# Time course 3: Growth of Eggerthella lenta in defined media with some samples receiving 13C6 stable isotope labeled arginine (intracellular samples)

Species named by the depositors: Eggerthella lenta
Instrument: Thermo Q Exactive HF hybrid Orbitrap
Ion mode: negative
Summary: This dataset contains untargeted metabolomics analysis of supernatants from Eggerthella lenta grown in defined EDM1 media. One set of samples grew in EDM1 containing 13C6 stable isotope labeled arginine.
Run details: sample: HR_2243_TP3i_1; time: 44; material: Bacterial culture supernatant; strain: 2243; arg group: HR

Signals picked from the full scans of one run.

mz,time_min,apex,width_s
207.8370,5.14,1.8e4,33
189.8543,5.14,1.8e4,7
205.8399,5.14,1.6e4,69
153.9001,5.17,7.4e4,89
87.0088,5.17,6.3e4,14
186.8643,5.17,2.6e4,76
187.8511,5.17,2.1e4,19
63.9926,5.17,1.9e4,72
138.9876,5.22,1.5e4,92
212.1334,5.24,2.3e4,11
141.0306,5.25,3.3e4,71
140.9862,5.26,5.7e4,13
326.8303,5.26,3.4e4,57
124.9840,5.26,2.8e4,17
155.8971,5.26,2.6e4,72
212.0174,5.26,2.4e4,29
116.9286,5.28,2.0e5,12
274.1122,5.28,2.5e4,9
191.9286,5.28,2.4e4,9
187.8711,5.28,1.6e4,25
328.8284,5.28,1.4e4,28
118.0510,5.29,1.9e5,7
130.0510,5.29,1.7e5,9
111.0201,5.29,1.6e5,42
197.9633,5.29,3.9e4,112
114.0561,5.29,2.6e4,115
161.0457,5.29,2.4e4,63
384.8465,5.29,2.0e4,9
486.7670,5.29,1.9e4,62
112.0405,5.29,1.7e4,21
112.0517,5.29,1.4e4,30
189.9075,5.30,2.3e4,17
192.9330,5.30,1.9e4,28
134.8944,5.30,1.5e4,23
193.0701,5.31,1.7e4,23
189.8657,5.31,1.5e4,5
187.8518,5.32,1.6e4,4
112.9897,5.34,1.6e4,8
212.1307,5.35,2.3e4,21
113.0073,5.35,2.2e4,21
